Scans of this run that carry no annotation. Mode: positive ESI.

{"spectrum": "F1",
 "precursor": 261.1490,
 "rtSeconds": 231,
 "peak_mz": [98.9752, 99.9790, 116.9854, 140.0003, 140.9621, 141.0038, 158.0109, 158.9956, 159.0315, 159.9994, 160.0368, 177.0048, 177.0414, 200.0583, 201.0193, 201.0614, 219.0926, 220.0920],
 "intensity": [9999, 2711, 1117, 3412, 536, 1916, 866, 1194, 2768, 1306, 2667, 515, 430, 426, 671, 1160, 637, 415]}

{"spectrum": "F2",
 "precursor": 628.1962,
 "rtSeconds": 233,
 "peak_mz": [207.0312, 223.0627, 266.9984, 281.0504, 285.0098, 297.0817, 341.0181, 355.0699, 371.1015, 429.0889, 445.1203, 593.1580, 611.1693, 628.1963],
 "intensity": [488, 2541, 1716, 1830, 506, 773, 1543, 8920, 9999, 1432, 2612, 711, 435, 4753]}

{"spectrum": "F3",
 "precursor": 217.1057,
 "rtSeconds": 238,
 "peak_mz": [69.0700, 98.9754, 111.0427, 115.9580, 128.0596, 129.0732, 155.0689, 157.0158, 173.0784, 174.9474, 199.1083, 217.1043],
 "intensity": [77, 1156, 292, 99, 131, 201, 211, 878, 719, 122, 87, 9999]}

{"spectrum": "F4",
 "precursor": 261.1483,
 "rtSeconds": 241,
 "peak_mz": [54.9853, 98.9747, 99.9789, 140.0016, 141.0018, 158.0105, 158.9982, 159.0309, 159.9110, 160.0007, 160.0345, 201.0635, 220.0944],
 "intensity": [675, 9999, 2618, 2385, 1216, 858, 1292, 2153, 864, 864, 1584, 1291, 676]}

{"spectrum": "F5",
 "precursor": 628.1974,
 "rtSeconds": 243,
 "peak_mz": [133.0830, 147.0642, 207.0319, 223.0624, 266.9980, 281.0491, 297.0804, 341.0186, 355.0693, 359.0270, 371.1007, 389.1080, 429.0879, 445.1191, 593.1592, 628.1931],
 "intensity": [473, 429, 916, 2186, 2276, 1754, 939, 1776, 8930, 402, 9999, 1116, 1040, 3088, 517, 6205]}

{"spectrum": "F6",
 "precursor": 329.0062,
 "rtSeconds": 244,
 "peak_mz": [80.9793, 88.1117, 98.9836, 128.9532, 174.9914, 176.9896, 181.0804, 250.9979, 252.9975, 255.1199, 262.9840, 268.2604, 269.0711, 269.1907, 312.3298, 329.0060],
 "intensity": [551, 622, 9999, 869, 3745, 2749, 412, 2505, 3652, 734, 496, 919, 669, 586, 2929, 6664]}

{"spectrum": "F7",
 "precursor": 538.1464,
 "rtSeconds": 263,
 "peak_mz": [207.0315, 223.0626, 225.0423, 281.0507, 297.0821, 299.0613, 503.1079, 521.1193, 538.1456],
 "intensity": [3444, 9999, 1509, 7470, 829, 3210, 874, 3401, 2149]}

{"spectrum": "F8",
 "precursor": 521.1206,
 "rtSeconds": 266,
 "peak_mz": [207.0313, 223.0628, 225.0425, 281.0500, 297.0820, 299.0620, 400.9865, 460.9155, 503.1062, 521.1160],
 "intensity": [3901, 9018, 976, 9999, 1184, 3188, 471, 543, 811, 3796]}

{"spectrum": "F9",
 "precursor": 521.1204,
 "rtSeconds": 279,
 "peak_mz": [147.0646, 207.0314, 223.0627, 225.0417, 265.0200, 281.0505, 297.0815, 299.0609, 326.9654, 400.9856, 415.0379, 503.1086, 521.1177],
 "intensity": [571, 3000, 7074, 1149, 458, 9999, 1367, 2744, 467, 1219, 996, 2422, 5053]}

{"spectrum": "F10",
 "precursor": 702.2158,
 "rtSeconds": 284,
 "peak_mz": [207.0316, 223.0631, 266.9988, 281.0511, 285.0095, 297.0823, 299.0613, 315.0927, 341.0184, 355.0704, 359.0289, 371.1017, 429.0899, 445.1210, 519.1409, 667.1785, 702.2156],
 "intensity": [355, 1742, 1199, 1933, 338, 1208, 419, 355, 2812, 7416, 572, 7001, 4909, 4948, 410, 1428, 9999]}

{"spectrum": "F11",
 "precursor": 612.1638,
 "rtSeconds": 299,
 "peak_mz": [207.0306, 223.0630, 266.9974, 281.0502, 285.0096, 297.0818, 299.0604, 355.0693, 371.1010, 373.0786, 595.1367, 612.1633],
 "intensity": [862, 2702, 1555, 8720, 418, 4663, 2890, 9999, 3952, 807, 2159, 7685]}

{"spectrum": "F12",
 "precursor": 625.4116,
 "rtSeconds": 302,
 "peak_mz": [105.0696, 119.0495, 519.3310, 565.2909, 565.3393, 607.3936, 625.4105],
 "intensity": [1492, 93, 152, 108, 87, 120, 9999]}

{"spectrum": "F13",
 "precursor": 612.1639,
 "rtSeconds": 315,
 "peak_mz": [207.0312, 223.0632, 225.0422, 266.9999, 281.0513, 297.0825, 299.0620, 355.0703, 371.1010, 373.0815, 595.1392, 612.1648],
 "intensity": [1086, 2868, 571, 643, 9999, 7104, 3183, 7987, 599, 932, 2405, 5195]}

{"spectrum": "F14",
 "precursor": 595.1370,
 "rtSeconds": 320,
 "peak_mz": [207.0309, 223.0632, 225.0425, 266.9964, 281.0508, 297.0812, 299.0613, 355.0708, 371.1009, 373.0826, 472.8318, 488.0576, 534.7695, 534.8364, 535.1163, 535.1881, 535.2364, 577.1472, 579.1052, 595.1405],
 "intensity": [666, 1881, 472, 1059, 9999, 5014, 3396, 9179, 1677, 859, 765, 696, 428, 685, 600, 557, 857, 445, 446, 3479]}

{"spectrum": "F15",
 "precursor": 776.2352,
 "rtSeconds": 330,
 "peak_mz": [223.0625, 266.9983, 281.0502, 297.0818, 299.0609, 341.0175, 355.0696, 359.0281, 371.1010, 389.1116, 415.0367, 429.0889, 445.1203, 503.1075, 519.1390, 741.1948, 776.2343],
 "intensity": [798, 636, 1988, 771, 420, 1694, 5087, 331, 5102, 320, 381, 2597, 2790, 1783, 613, 1992, 9999]}

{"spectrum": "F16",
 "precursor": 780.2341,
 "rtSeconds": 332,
 "peak_mz": [223.0611, 224.0625, 225.0599, 268.9956, 281.0491, 282.0501, 283.0483, 284.0515, 299.0796, 341.0170, 342.0209, 343.0147, 355.0686, 356.0712, 357.0682, 358.0679, 359.0655, 371.1004, 372.1013, 373.0991, 374.0972, 375.0941, 430.0873, 431.0853, 432.0876, 433.0844, 446.1173, 447.1175, 448.1205, 449.1150, 505.1042, 506.1069, 507.1036, 523.1365, 745.1931, 780.2310],
 "intensity": [314, 230, 232, 311, 369, 331, 687, 220, 253, 287, 273, 704, 837, 713, 1943, 572, 817, 617, 634, 1601, 721, 749, 285, 768, 497, 454, 317, 945, 523, 578, 500, 419, 562, 232, 1825, 9999]}

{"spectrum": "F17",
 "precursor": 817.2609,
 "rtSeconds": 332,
 "peak_mz": [59.0627, 654.5199, 781.1940, 817.2607],
 "intensity": [1168, 125, 480, 9999]}

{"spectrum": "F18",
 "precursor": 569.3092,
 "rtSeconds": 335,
 "peak_mz": [155.0095, 253.2525, 317.0604, 327.2911, 407.2558, 415.3042, 431.2011, 551.3001, 569.3090],
 "intensity": [3000, 1416, 842, 7817, 1310, 340, 578, 5532, 9999]}

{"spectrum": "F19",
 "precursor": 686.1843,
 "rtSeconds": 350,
 "peak_mz": [149.0224, 223.0621, 266.9992, 279.1583, 281.0501, 297.0794, 299.0622, 341.0170, 355.0693, 371.1008, 373.0797, 391.2835, 429.0894, 445.1192, 626.2853, 686.1843],
 "intensity": [376, 1136, 1008, 318, 1429, 904, 431, 872, 7861, 7026, 507, 740, 1631, 844, 509, 9999]}

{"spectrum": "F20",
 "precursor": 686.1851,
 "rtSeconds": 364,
 "peak_mz": [223.0627, 266.9983, 281.0505, 297.0818, 299.0618, 355.0698, 371.1013, 373.0804, 429.0882, 686.1838],
 "intensity": [1219, 1229, 2082, 1067, 438, 9999, 8940, 604, 1133, 9154]}

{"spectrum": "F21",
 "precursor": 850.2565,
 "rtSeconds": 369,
 "peak_mz": [223.0625, 266.9981, 281.0505, 297.0819, 299.0613, 341.0172, 355.0699, 359.0292, 371.1015, 415.0364, 429.0890, 445.1201, 503.1084, 519.1392, 577.1258, 815.2153, 850.2534],
 "intensity": [414, 355, 1001, 441, 221, 1110, 4480, 214, 3554, 205, 1737, 2057, 623, 363, 319, 1496, 9999]}

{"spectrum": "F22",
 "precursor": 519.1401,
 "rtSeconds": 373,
 "peak_mz": [147.0647, 149.0432, 221.0835, 265.0181, 281.0498, 297.0772, 299.0607, 326.9638, 341.0152, 344.9758, 415.0385, 503.1083, 519.1392],
 "intensity": [1577, 1019, 1277, 815, 9999, 411, 2413, 2092, 1388, 532, 3159, 3879, 5600]}

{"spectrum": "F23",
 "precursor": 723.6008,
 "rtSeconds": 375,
 "peak_mz": [124.9994, 184.0729, 264.2697, 510.5227, 516.5154, 534.5270, 540.5350, 664.5278, 699.5919, 723.6019],
 "intensity": [234, 2234, 143, 235, 294, 248, 1106, 3371, 169, 9999]}

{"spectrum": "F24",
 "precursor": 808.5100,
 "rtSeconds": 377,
 "peak_mz": [184.0743, 721.4783, 808.5099],
 "intensity": [301, 4257, 9999]}

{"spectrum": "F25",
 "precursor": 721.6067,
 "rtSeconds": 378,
 "peak_mz": [184.0728, 185.0759, 186.0769, 187.0800, 703.5887, 721.6031],
 "intensity": [2066, 1090, 1197, 321, 117, 9999]}

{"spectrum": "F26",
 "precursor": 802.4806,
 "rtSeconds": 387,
 "peak_mz": [222.0129, 223.0160, 223.9714, 224.0182, 445.2018, 463.2123, 532.2344, 579.5327, 581.5409, 603.5269, 701.5032, 715.4590, 742.5845, 772.5165],
 "intensity": [4225, 1055, 657, 616, 3319, 1566, 5072, 464, 658, 512, 680, 9999, 1050, 476]}

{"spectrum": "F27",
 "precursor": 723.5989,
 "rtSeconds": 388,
 "peak_mz": [510.5226, 516.5139, 534.5236, 540.5338, 664.5272, 723.6009],
 "intensity": [140, 121, 122, 1437, 2903, 9999]}

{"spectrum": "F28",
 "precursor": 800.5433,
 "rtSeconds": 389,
 "peak_mz": [120.9657, 222.0134, 557.5109, 579.5364, 601.5164, 681.5038, 699.4957, 740.5773, 742.5833, 800.5433],
 "intensity": [62, 1554, 161, 311, 168, 339, 180, 1229, 139, 9999]}

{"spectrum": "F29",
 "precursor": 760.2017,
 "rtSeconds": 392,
 "peak_mz": [184.0738, 185.0766, 186.0773, 223.0638, 266.9989, 281.0519, 297.0826, 299.0620, 341.0208, 355.0714, 359.0321, 371.1024, 429.0895, 445.1223, 445.2102, 532.2303, 534.5253, 556.5079, 579.5378, 580.5391, 597.4827, 680.5051, 681.5032, 700.4832, 701.4841, 715.4607, 716.4817, 716.5446, 718.4999, 721.4769, 739.5782, 740.5739, 743.5776, 760.2057],
 "intensity": [2545, 489, 269, 588, 691, 1107, 300, 240, 1027, 3875, 241, 4275, 1428, 1528, 196, 174, 295, 191, 2943, 558, 198, 302, 212, 399, 245, 263, 233, 263, 233, 187, 819, 536, 284, 9999]}

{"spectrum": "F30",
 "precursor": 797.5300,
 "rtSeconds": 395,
 "peak_mz": [556.5082, 680.4993, 737.4431, 739.5738, 797.5316],
 "intensity": [1032, 2490, 279, 6420, 9999]}

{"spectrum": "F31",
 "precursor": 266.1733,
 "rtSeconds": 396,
 "peak_mz": [121.0281, 122.0310, 149.0220, 149.0356, 150.0257, 164.9544, 206.0867, 224.1028, 266.1728],
 "intensity": [609, 451, 8778, 1216, 9486, 481, 831, 382, 9999]}

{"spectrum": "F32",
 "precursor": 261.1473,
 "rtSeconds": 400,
 "peak_mz": [88.1122, 98.9759, 99.9779, 100.9796, 140.0005, 140.9605, 141.0062, 141.0381, 159.0057, 159.0320, 159.9986, 160.0355, 177.0404, 182.9685, 200.9656, 201.0628, 202.1122],
 "intensity": [426, 9999, 2073, 456, 3058, 944, 3473, 742, 1003, 1826, 2300, 3305, 1361, 615, 483, 2095, 485]}

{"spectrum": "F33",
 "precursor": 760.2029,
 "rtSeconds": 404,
 "peak_mz": [223.0633, 266.9992, 281.0509, 297.0819, 299.0610, 341.0185, 355.0706, 371.1019, 429.0897, 445.1215, 760.2047],
 "intensity": [742, 626, 902, 415, 262, 851, 4753, 5248, 1612, 1736, 9999]}

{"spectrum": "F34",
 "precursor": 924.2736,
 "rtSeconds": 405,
 "peak_mz": [223.0623, 266.9993, 281.0508, 297.0829, 299.0615, 341.0184, 355.0705, 359.0289, 371.1018, 415.0374, 429.0893, 445.1211, 503.1090, 519.1404, 651.1469, 889.2358, 924.2739],
 "intensity": [240, 290, 660, 252, 173, 915, 3198, 218, 2888, 136, 2590, 1878, 371, 335, 159, 1323, 9999]}

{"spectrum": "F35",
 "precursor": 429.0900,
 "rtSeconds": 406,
 "peak_mz": [73.0469, 147.0653, 324.9822, 341.0181, 359.0264, 429.0852],
 "intensity": [2173, 1762, 655, 8386, 4131, 9999]}

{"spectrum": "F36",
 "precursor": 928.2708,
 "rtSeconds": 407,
 "peak_mz": [221.0816, 266.9999, 281.0495, 283.0481, 298.0865, 341.0167, 343.0204, 345.0145, 355.0703, 356.0691, 357.0677, 358.0696, 359.0677, 371.1006, 372.1029, 373.0973, 374.0979, 375.0955, 429.0881, 430.0876, 431.0850, 432.0867, 433.0839, 445.1248, 446.1195, 447.1245, 448.1175, 449.1137, 505.1024, 520.1368, 521.1367, 523.1398, 652.1474, 877.1885, 893.2393, 928.2681],
 "intensity": [157, 255, 123, 254, 130, 237, 140, 182, 703, 586, 1137, 616, 349, 656, 651, 1150, 586, 249, 514, 472, 1211, 184, 451, 143, 366, 757, 319, 160, 220, 379, 258, 259, 154, 201, 1237, 9999]}

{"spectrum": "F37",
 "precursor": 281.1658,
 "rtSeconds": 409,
 "peak_mz": [121.0270, 149.0222, 150.0256, 151.0274, 206.0875, 207.0902, 281.1669],
 "intensity": [549, 5439, 7778, 9999, 453, 1055, 1017]}

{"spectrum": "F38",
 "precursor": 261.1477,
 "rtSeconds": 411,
 "peak_mz": [98.9749, 99.9782, 116.9854, 140.0003, 141.0033, 158.9946, 159.0299, 159.0506, 159.9966, 160.0359, 201.0245, 201.0632, 201.0981],
 "intensity": [9999, 3446, 925, 3993, 3160, 899, 1978, 479, 932, 2345, 1179, 1618, 775]}

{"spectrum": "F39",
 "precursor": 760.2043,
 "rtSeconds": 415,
 "peak_mz": [184.0722, 223.0618, 266.9996, 281.0515, 297.0836, 341.0183, 355.0704, 371.1024, 429.0895, 445.1235, 700.4852, 760.2043],
 "intensity": [8130, 623, 406, 1010, 376, 454, 3612, 3538, 933, 501, 417, 9999]}

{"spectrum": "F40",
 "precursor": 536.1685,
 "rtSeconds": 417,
 "peak_mz": [147.0643, 149.0443, 221.0831, 223.0620, 281.0506, 299.0621, 326.9659, 341.0206, 415.0367, 503.1089, 519.1415, 536.1666],
 "intensity": [1055, 516, 488, 396, 8036, 1676, 1589, 788, 2468, 3203, 1966, 9999]}

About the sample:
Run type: standard
Material: lipid standards
Title: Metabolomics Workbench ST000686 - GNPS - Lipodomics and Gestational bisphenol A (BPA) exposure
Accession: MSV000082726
